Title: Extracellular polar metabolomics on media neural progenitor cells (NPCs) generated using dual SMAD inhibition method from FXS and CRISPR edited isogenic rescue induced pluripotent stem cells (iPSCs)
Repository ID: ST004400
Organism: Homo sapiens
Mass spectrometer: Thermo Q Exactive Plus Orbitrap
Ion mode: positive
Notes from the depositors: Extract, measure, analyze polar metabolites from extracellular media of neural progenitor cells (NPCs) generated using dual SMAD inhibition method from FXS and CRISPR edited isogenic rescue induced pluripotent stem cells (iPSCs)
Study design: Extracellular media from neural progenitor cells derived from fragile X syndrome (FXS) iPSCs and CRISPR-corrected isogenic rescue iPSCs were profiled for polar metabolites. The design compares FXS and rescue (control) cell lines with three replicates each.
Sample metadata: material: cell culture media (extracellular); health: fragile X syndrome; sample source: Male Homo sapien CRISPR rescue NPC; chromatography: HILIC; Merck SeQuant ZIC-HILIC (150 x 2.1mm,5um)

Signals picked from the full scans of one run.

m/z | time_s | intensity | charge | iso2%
105.102 | 544 | 1.1e7 | - | -
115.087 | 544 | 1.1e6 | - | -
126.103 | 544 | 1.0e6 | - | -
74.097 | 545 | 1.1e7 | - | -
124.087 | 545 | 1.9e6 | - | -
276.119 | 547 | 6.0e5 | - | -
104.107 | 552 | 9.2e6 | - | -
136.062 | 558 | 5.1e6 | - | -
105.110 | 558 | 2.0e6 | - | -
126.103 | 558 | 8.0e5 | - | -
105.102 | 560 | 1.1e7 | - | -
90.092 | 560 | 9.1e5 | - | -
123.040 | 564 | 2.7e6 | - | -
127.087 | 564 | 6.2e5 | - | -
88.076 | 565 | 1.2e7 | - | -
105.103 | 567 | 1.1e7 | - | -
241.031 | 567 | 1.0e6 | 1 | 10
88.076 | 568 | 1.0e7 | - | -
139.018 | 570 | 7.6e5 | - | -
104.107 | 571 | 1.3e8 | - | -
136.062 | 575 | 4.5e6 | - | -
124.087 | 575 | 1.6e6 | - | -
125.071 | 575 | 1.2e6 | - | -
105.102 | 577 | 1.1e7 | - | -
88.076 | 578 | 1.1e7 | - | -
144.048 | 578 | 2.2e6 | - | -
104.118 | 578 | 2.1e6 | - | -
74.097 | 580 | 8.6e6 | - | -
114.091 | 580 | 2.7e6 | - | -
104.118 | 584 | 2.1e6 | - | -
89.079 | 584 | 5.6e5 | - | -
87.092 | 585 | 1.3e6 | - | -
114.091 | 587 | 3.0e6 | - | -
104.118 | 587 | 1.8e6 | - | -
105.102 | 590 | 1.0e7 | - | -
104.103 | 590 | 1.9e6 | - | -
90.092 | 590 | 1.1e6 | 1 | -
72.081 | 591 | 1.3e6 | - | -
104.107 | 594 | 2.5e8 | 1 | -
105.110 | 597 | 1.3e7 | 1 | -
123.040 | 597 | 2.8e6 | 1 | -
104.111 | 597 | 1.7e6 | - | -
81.045 | 597 | 5.4e5 | - | -
74.097 | 601 | 6.9e6 | - | -
70.066 | 601 | 5.4e5 | - | -
123.040 | 603 | 2.7e6 | - | -
140.082 | 605 | 1.2e6 | - | -
136.062 | 607 | 4.4e6 | - | -
265.111 | 608 | 4.1e7 | 1 | 4
122.071 | 608 | 1.5e7 | - | -
144.048 | 608 | 6.5e6 | 1 | 6
81.045 | 608 | 7.1e5 | - | -
139.098 | 608 | 6.2e5 | - | -
105.102 | 610 | 9.9e6 | - | -
123.040 | 610 | 2.7e6 | - | -
123.055 | 613 | 4.9e6 | - | -
123.075 | 614 | 1.0e6 | - | -
140.082 | 618 | 2.4e6 | 1 | -
125.071 | 618 | 1.2e6 | - | -
88.076 | 620 | 1.1e7 | - | -
136.062 | 620 | 4.6e6 | - | -
139.018 | 625 | 6.5e5 | - | -
127.087 | 625 | 6.0e5 | - | -
123.040 | 628 | 2.7e6 | - | -
140.082 | 630 | 1.7e6 | - | -
136.062 | 631 | 4.6e6 | - | -
105.102 | 634 | 1.2e7 | 1 | -
104.118 | 634 | 1.8e6 | 1 | -
203.150 | 634 | 1.5e6 | 1 | -
100.112 | 634 | 7.0e5 | - | -
139.018 | 638 | 6.9e5 | - | -
126.103 | 640 | 5.4e5 | - | -
136.062 | 641 | 4.7e6 | - | -
88.076 | 643 | 1.2e7 | - | -
105.102 | 643 | 1.2e7 | - | -
136.062 | 647 | 4.9e6 | - | -
74.097 | 654 | 6.9e6 | - | -
130.050 | 654 | 6.9e5 | - | -
147.076 | 654 | 6.6e5 | 1 | -
214.091 | 654 | 6.1e5 | 1 | -
90.092 | 656 | 1.1e6 | - | -
136.062 | 657 | 5.6e6 | - | -
114.091 | 662 | 2.2e6 | - | -
105.102 | 663 | 7.4e6 | - | -
104.071 | 663 | 8.3e5 | - | -
104.107 | 669 | 1.8e6 | - | -
88.076 | 679 | 1.2e7 | - | -
105.102 | 679 | 1.2e7 | - | -
125.071 | 679 | 1.1e6 | - | -
90.092 | 682 | 1.0e6 | - | -
88.076 | 688 | 1.2e7 | - | -
74.097 | 688 | 6.5e6 | - | -
116.071 | 690 | 6.5e5 | - | -
136.062 | 693 | 4.8e6 | - | -
74.097 | 698 | 6.7e6 | - | -
139.018 | 702 | 7.0e5 | - | -
124.087 | 705 | 1.3e6 | - | -
90.092 | 706 | 8.7e5 | - | -
88.076 | 708 | 1.2e7 | - | -
105.102 | 708 | 1.2e7 | - | -
